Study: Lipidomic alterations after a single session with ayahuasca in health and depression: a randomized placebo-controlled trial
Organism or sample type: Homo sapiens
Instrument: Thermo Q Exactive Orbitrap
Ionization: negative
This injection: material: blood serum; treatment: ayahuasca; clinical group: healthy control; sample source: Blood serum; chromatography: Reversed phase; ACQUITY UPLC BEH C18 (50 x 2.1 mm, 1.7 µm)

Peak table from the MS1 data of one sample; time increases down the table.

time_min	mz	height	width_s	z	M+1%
6.40	251.148	6.9e4	31	-	-
6.40	479.323	6.3e4	9	-	-
6.41	146.960	1.2e5	6	-	-
6.41	415.234	6.9e4	35	-	-
6.41	222.977	6.5e4	13	-	-
6.42	211.931	7.0e4	8	-	-
6.42	139.007	6.7e4	4	-	-
6.44	217.013	2.8e5	24	-	-
6.44	457.998	7.7e4	21	-	-
6.45	532.982	1.1e5	61	-	-
6.45	140.974	8.5e4	10	-	-
6.45	261.134	6.5e4	23	-	-
6.45	167.071	6.5e4	8	-	-
6.45	189.007	6.4e4	5	-	-
6.45	245.103	6.4e4	21	-	-
6.45	371.171	6.2e4	13	-	-
6.46	145.087	9.3e4	35	-	-
6.46	194.928	9.1e4	99	-	-
6.46	229.144	7.7e4	53	-	-
6.47	237.951	9.2e4	21	-	-
6.47	213.113	8.2e4	39	-	-
6.49	517.003	7.9e4	10	-	-
6.50	216.988	1.5e5	8	-	-
6.50	365.889	8.9e4	13	-	-
6.51	217.088	1.4e5	42	-	-
6.51	347.171	6.5e4	8	-	-
6.51	429.213	6.4e4	15	-	-
6.52	255.160	6.5e4	10	-	-
6.53	490.873	8.2e4	18	-	-
6.53	183.033	6.3e4	9	-	-
6.55	216.921	8.9e4	4	-	-
6.56	117.056	7.9e4	35	-	-
6.57	289.909	1.1e5	30	-	-
6.57	140.986	9.1e4	20	-	-
6.57	255.124	8.7e4	11	-	-
6.57	243.160	8.5e4	17	-	-
6.57	230.028	7.0e4	28	-	-
6.57	343.037	6.6e4	17	-	-
6.58	209.004	9.4e4	13	-	-
6.58	465.352	6.4e4	37	-	-
6.58	313.239	6.2e4	10	-	-
6.60	216.917	1.4e5	21	-	-
6.60	393.171	7.6e4	7	-	-
6.60	116.080	6.9e4	27	-	-
6.60	146.918	6.4e4	101	-	-
6.61	217.013	2.9e5	24	-	-
6.61	580.362	1.1e5	15	-	-
6.61	300.263	8.8e4	17	-	-
6.61	345.155	7.7e4	28	-	-
6.61	364.928	7.7e4	32	-	-
6.61	153.092	6.6e4	19	-	-
6.62	311.296	1.2e5	7	-	-
6.63	614.984	9.0e4	39	-	-
6.63	122.025	7.1e4	15	-	-
6.63	141.063	6.9e4	7	-	-
6.65	403.197	6.9e4	16	-	-
6.66	372.865	9.1e4	31	-	-
6.66	391.306	9.0e4	18	-	-
6.66	424.857	8.2e4	10	-	-
6.66	512.838	8.0e4	13	-	-
6.67	141.011	2.4e5	21	-	-
6.67	173.045	9.5e4	51	-	-
6.67	125.043	7.5e4	34	-	-
6.67	412.874	7.2e4	17	-	-
6.67	216.984	7.0e4	4	-	-
6.68	465.280	1.2e5	52	-	-
6.68	219.999	7.6e4	22	-	-
6.68	508.357	6.8e4	10	-	-
6.68	231.087	6.4e4	38	-	-
6.69	361.187	6.5e4	23	-	-
6.69	136.017	6.5e4	18	-	-
6.69	251.148	6.4e4	5	-	-
6.71	572.804	7.2e4	5	-	-
6.72	327.254	7.0e4	18	-	-
6.72	189.007	6.7e4	20	-	-
6.73	146.960	1.3e5	18	-	-
6.73	206.980	8.4e4	15	-	-
6.73	389.182	6.6e4	10	-	-
6.74	465.335	8.6e4	13	-	-
6.74	619.301	7.9e4	27	-	-
6.74	343.176	6.3e4	25	-	-
6.76	336.894	9.0e4	142	-	-
6.76	508.813	8.4e4	6	-	-
6.76	285.207	8.1e4	47	-	-
6.77	139.023	6.6e4	8	-	-
6.78	216.989	1.2e5	11	-	-
6.78	457.998	6.8e4	18	-	-
6.78	147.013	6.6e4	119	-	-
6.79	127.997	8.2e4	42	-	-
6.79	116.080	8.0e4	11	-	-
6.79	333.156	6.9e4	19	-	-
6.81	141.011	2.6e5	28	-	-
6.81	146.960	1.2e5	23	-	-
6.81	431.228	8.1e4	41	-	-
6.81	303.145	6.5e4	23	-	-
6.82	127.076	9.0e4	49	-	-
6.82	225.150	7.2e4	10	-	-
6.82	257.103	6.4e4	28	-	-
6.82	543.230	6.2e4	13	-	-
6.83	118.041	8.5e4	5	-	-
6.83	435.861	7.7e4	24	-	-
6.83	286.951	7.7e4	23	-	-
6.83	280.236	7.4e4	15	-	-
6.83	169.123	6.5e4	8	-	-
6.85	137.061	6.6e4	7	-	-
6.87	301.129	8.1e4	55	-	-
6.88	217.014	2.8e5	13	-	-
6.88	141.022	2.6e5	101	-	-
6.88	141.022	2.2e5	68	-	-
6.88	465.335	1.1e5	7	-	-
6.88	113.061	8.8e4	32	-	-
6.88	165.041	7.9e4	29	-	-
6.88	492.246	7.4e4	6	-	-
6.88	131.061	7.2e4	31	-	-
6.89	217.017	1.1e5	6	-	-
6.89	364.928	9.5e4	17	-	-
6.89	195.085	7.7e4	9	-	-
6.89	197.118	6.2e4	13	-	-
6.90	259.119	7.7e4	32	-	-
6.90	123.056	6.6e4	31	-	-
6.92	224.023	9.6e4	86	-	-
6.92	183.005	8.0e4	40	-	-
6.92	194.940	7.0e4	10	-	-
6.93	234.929	8.1e4	6	-	-
6.93	175.098	7.8e4	86	-	-
6.93	219.999	7.5e4	18	-	-
6.93	209.067	6.7e4	25	-	-
6.93	122.025	6.3e4	12	-	-
6.95	391.306	6.5e4	6	-	-
6.97	423.384	9.4e4	22	-	-
6.97	269.013	8.7e4	53	-	-
6.97	217.108	8.5e4	38	-	-
6.97	290.906	8.1e4	22	-	-
6.97	406.936	8.0e4	6	-	-
6.97	490.873	7.6e4	24	-	-
6.97	424.856	6.4e4	17	-	-
6.98	141.063	9.1e4	6	-	-
6.99	418.913	7.8e4	26	-	-
7.00	229.108	9.1e4	7	-	-
7.00	139.023	7.8e4	38	-	-
7.00	154.015	7.2e4	9	-	-
7.00	492.247	6.7e4	12	-	-
7.01	636.349	3.5e5	10	1	31
7.01	217.089	1.2e5	14	-	-
7.01	216.916	9.8e4	5	-	-
7.04	712.336	1.0e5	10	-	-
7.04	378.985	8.2e4	16	-	-
7.04	336.952	7.8e4	44	-	-
7.04	357.192	7.7e4	35	-	-
7.04	319.034	6.5e4	8	-	-
7.04	568.227	6.4e4	4	-	-
7.05	540.331	1.9e5	8	-	-
7.05	141.062	1.1e5	5	-	-
7.05	300.263	8.3e4	23	-	-
7.05	251.148	7.5e4	27	-	-
7.05	131.061	7.5e4	11	-	-
7.06	216.994	2.0e5	12	-	-
7.06	480.309	1.2e5	11	-	-
7.06	369.301	9.4e4	35	-	-
7.06	316.925	7.6e4	10	-	-
7.06	116.080	6.6e4	15	-	-
7.06	225.150	6.2e4	15	-	-
7.08	111.020	8.5e4	64	-	-
7.08	231.087	7.3e4	27	-	-
7.08	298.156	7.3e4	35	-	-
7.09	283.192	7.5e4	47	-	-
7.09	169.123	7.5e4	7	-	-
7.09	141.026	6.8e4	12	-	-
7.09	344.999	6.8e4	25	-	-
7.09	213.113	6.5e4	14	-	-
7.10	393.278	1.6e5	8	-	-
7.10	530.302	8.7e4	14	-	-
7.10	356.977	7.4e4	18	-	-
7.10	213.077	7.1e4	5	-	-
7.11	217.014	2.4e5	13	-	-
7.11	216.918	1.2e5	6	-	-
7.11	375.166	8.6e4	97	-	-
7.11	591.280	8.4e4	41	-	-
7.11	352.949	7.6e4	19	-	-
7.13	217.017	1.2e5	10	-	-
7.13	117.056	6.7e4	8	-	-
7.13	475.254	6.3e4	7	-	-
7.14	275.026	8.1e4	20	-	-
7.14	412.874	6.9e4	17	-	-
7.14	163.076	6.5e4	23	-	-
7.14	412.950	6.4e4	14	-	-
7.15	167.071	7.2e4	9	-	-
7.15	465.352	6.5e4	13	-	-
7.16	141.061	1.2e5	25	-	-
7.16	361.012	6.3e4	17	-	-
7.18	130.992	1.3e5	94	-	-
7.18	233.979	8.2e4	36	-	-
7.18	165.056	7.1e4	5	-	-
7.18	457.998	6.6e4	12	-	-
7.19	188.898	1.8e5	104	-	-
7.19	216.989	1.1e5	7	-	-
7.19	415.234	8.4e4	28	-	-
7.19	294.179	6.3e4	12	-	-
7.20	407.265	8.6e4	30	-	-
7.20	213.077	6.8e4	4	-	-
7.20	543.230	6.4e4	10	-	-
7.21	508.357	7.6e4	11	-	-
7.21	539.346	6.7e4	9	-	-
7.22	178.963	9.4e4	45	-	-
7.24	161.046	8.3e4	20	-	-
7.24	237.951	7.8e4	13	-	-
7.24	301.011	7.7e4	56	-	-
7.24	512.838	7.3e4	29	-	-
7.25	431.229	7.0e4	10	-	-
7.26	393.905	9.9e4	42	-	-
7.26	492.247	6.8e4	8	-	-
7.26	662.365	6.5e4	12	-	-
7.26	347.878	6.4e4	15	-	-
7.26	364.928	6.3e4	14	-	-
7.26	256.958	6.2e4	10	-	-
7.27	146.960	1.1e5	23	-	-
7.27	614.984	7.8e4	14	-	-
7.27	274.962	7.3e4	21	-	-
7.27	183.033	7.1e4	15	-	-
7.27	332.884	6.4e4	6	-	-
7.29	479.323	8.2e4	33	-	-
7.29	318.037	8.1e4	29	-	-
7.29	290.906	6.6e4	8	-	-
7.30	165.041	1.1e5	13	-	-
7.30	113.024	7.0e4	27	-	-
7.30	142.910	6.5e4	17	-	-
7.32	396.877	7.2e4	12	-	-
7.32	206.981	7.1e4	9	-	-
7.32	469.312	7.1e4	13	-	-
7.32	213.114	6.5e4	11	-	-
7.34	241.181	9.9e4	131	-	-
7.34	300.263	8.4e4	17	-	-
7.34	352.949	7.3e4	11	-	-
7.34	572.805	6.4e4	8	-	-
7.34	428.915	6.2e4	12	-	-
7.34	197.020	6.2e4	7	-	-
7.35	146.972	1.4e5	116	-	-
7.35	271.119	1.1e5	13	-	-
7.35	603.251	6.7e4	7	-	-
7.35	407.282	6.7e4	7	-	-
7.35	325.311	6.6e4	11	-	-
7.36	522.239	7.3e4	17	-	-
7.36	255.124	6.7e4	33	-	-
7.37	140.986	1.0e5	61	-	-
7.37	257.176	7.9e4	8	-	-
7.37	251.148	7.4e4	5	-	-
7.37	172.106	6.4e4	12	-	-
7.37	280.236	6.3e4	12	-	-
7.39	217.014	2.6e5	15	-	-
7.39	141.023	2.5e5	38	-	-
7.39	369.301	7.7e4	7	-	-
7.39	283.192	7.7e4	39	-	-
7.39	117.056	6.6e4	4	-	-
7.40	476.985	8.1e4	18	-	-
7.40	136.017	6.2e4	8	-	-
7.41	465.335	1.1e5	11	-	-
7.41	255.961	9.4e4	15	-	-
7.41	127.897	6.6e4	8	-	-
7.42	217.088	1.2e5	27	-	-
7.42	229.108	7.4e4	27	-	-
7.42	569.223	6.5e4	7	-	-
7.43	267.233	8.8e4	17	-	-
7.43	412.950	8.2e4	13	-	-
7.46	252.979	1.6e5	69	-	-
7.46	465.280	1.3e5	13	-	-
7.46	257.103	9.2e4	11	-	-
7.46	215.165	7.9e4	50	-	-
7.46	364.928	7.8e4	7	-	-
7.46	512.838	6.6e4	17	-	-
7.47	420.297	2.6e5	6	1	24
7.47	141.011	2.4e5	33	-	-
7.47	282.971	1.3e5	12	-	-
7.47	417.549	9.4e4	7	-	-
7.47	253.144	9.1e4	39	-	-
7.47	175.097	8.8e4	24	-	-
7.47	293.945	7.2e4	14	-	-
7.47	389.182	7.2e4	19	-	-
7.47	201.031	7.1e4	6	-	-
7.47	259.155	6.6e4	5	-	-
7.48	382.013	1.2e5	10	-	-
7.48	445.258	9.4e4	5	-	-
7.48	161.045	8.3e4	8	-	-
7.48	287.045	7.3e4	9	-	-
7.48	301.166	7.1e4	23	-	-
7.48	417.091	7.0e4	7	-	-
7.48	378.985	6.6e4	16	-	-
7.48	354.013	6.4e4	4	-	-
7.48	433.208	6.4e4	14	-	-
7.50	202.029	1.8e5	5	-	-
7.50	136.863	7.7e4	16	-	-
7.50	231.087	7.6e4	9	-	-
7.51	355.011	1.3e5	21	-	-
7.51	490.873	8.7e4	19	-	-
7.51	117.056	7.4e4	16	-	-
7.51	332.884	7.0e4	6	-	-
7.51	218.963	6.9e4	21	-	-
7.52	241.145	9.2e4	43	-	-
7.52	492.247	8.0e4	10	-	-
7.52	510.329	7.4e4	10	-	-
7.52	572.805	6.8e4	13	-	-
7.52	320.997	6.3e4	9	-	-
7.53	125.900	1.1e5	10	-	-
7.53	251.148	8.9e4	7	-	-
7.53	127.076	7.1e4	28	-	-
7.53	378.058	6.7e4	7	-	-
7.55	221.067	2.4e5	7	-	-
7.56	687.572	6.6e4	4	-	-
7.56	532.981	6.6e4	13	-	-
7.56	116.080	6.3e4	7	-	-
7.57	424.856	8.1e4	15	-	-
7.57	219.999	7.6e4	45	-	-
7.58	190.895	8.9e4	27	-	-
7.60	224.023	7.7e4	6	-	-
7.60	211.931	7.6e4	14	-	-
7.60	169.123	6.7e4	11	-	-
7.61	217.089	1.1e5	14	-	-
7.61	197.020	8.3e4	16	-	-
7.61	183.005	6.9e4	20	-	-
7.61	161.045	6.4e4	5	-	-
7.62	146.960	1.2e5	33	-	-
7.62	213.113	8.3e4	34	-	-
7.63	442.866	9.6e4	34	-	-
7.63	371.170	8.1e4	7	-	-
7.64	333.155	7.3e4	6	-	-
7.64	230.028	6.7e4	11	-	-
7.66	202.029	1.7e5	13	-	-
7.66	146.972	1.2e5	19	-	-
7.67	217.014	2.0e5	10	-	-
7.67	614.985	6.7e4	6	-	-
7.67	418.967	6.5e4	4	-	-
7.67	193.087	6.5e4	7	-	-
7.68	358.946	6.9e4	7	-	-
7.69	369.301	6.9e4	5	-	-
7.71	136.863	6.6e4	5	-	-
7.72	146.960	1.0e5	9	-	-
7.72	225.150	6.2e4	6	-	-
7.73	178.124	6.7e4	13	-	-
7.74	233.979	9.6e4	15	-	-
7.74	435.861	7.2e4	36	-	-
7.74	149.009	6.8e4	11	-	-
7.76	146.960	1.1e5	12	-	-
7.76	169.017	8.6e4	67	-	-
7.76	182.989	7.6e4	5	-	-
7.76	274.962	7.1e4	8	-	-
7.76	410.162	6.6e4	12	-	-
7.77	140.973	1.2e5	11	-	-
7.77	431.229	7.9e4	13	-	-
7.77	315.181	7.8e4	7	-	-
7.77	406.936	7.4e4	22	-	-
7.78	352.949	1.0e5	30	-	-
7.78	364.928	8.2e4	11	-	-
7.78	171.066	6.9e4	22	-	-
7.81	378.059	7.3e4	4	-	-
7.81	197.118	7.1e4	7	-	-
7.81	599.215	6.9e4	7	-	-
7.81	316.925	6.8e4	39	-	-
7.82	375.166	9.1e4	31	-	-
7.82	139.007	9.1e4	10	-	-
7.82	229.144	8.1e4	45	-	-
7.83	217.014	1.8e5	5	-	-
7.83	430.835	9.7e4	15	-	-
7.83	345.155	8.3e4	27	-	-
7.83	256.958	7.4e4	22	-	-
7.83	412.951	7.1e4	10	-	-
7.83	142.012	6.7e4	29	-	-
7.84	433.955	8.9e4	24	-	-
7.84	465.577	8.4e4	21	-	-
7.85	300.912	7.5e4	19	-	-
7.85	287.045	7.4e4	14	-	-
7.85	846.614	7.3e4	5	-	-
7.87	332.884	8.8e4	11	-	-
7.88	580.362	1.1e5	14	-	-
7.88	301.166	9.2e4	12	-	-
7.88	175.097	9.2e4	6	-	-
7.89	415.233	1.1e5	34	-	-
7.89	116.080	1.0e5	25	-	-
7.89	225.150	8.4e4	7	-	-
7.89	396.146	7.4e4	12	-	-
7.89	538.999	6.9e4	7	-	-
7.89	123.056	6.2e4	7	-	-
7.90	246.994	1.1e5	69	-	-
7.90	165.041	9.1e4	39	-	-
7.90	372.866	8.6e4	27	-	-
7.90	298.157	8.0e4	28	-	-
7.90	411.348	7.8e4	8	-	-
7.90	139.023	7.4e4	15	-	-
7.90	341.196	7.0e4	11	-	-
7.90	227.093	6.6e4	21	-	-
7.92	467.286	2.1e5	15	-	-
7.92	331.176	7.7e4	7	-	-
7.92	211.931	7.3e4	16	-	-
7.93	569.223	9.7e4	23	-	-
7.93	229.108	8.7e4	19	-	-
7.93	137.061	7.8e4	7	-	-
7.94	259.119	7.7e4	16	-	-
7.94	350.851	6.8e4	11	-	-
7.95	470.261	1.2e5	10	-	-
7.95	149.061	1.0e5	15	-	-
7.95	361.187	9.6e4	17	-	-
7.95	255.124	8.8e4	33	-	-
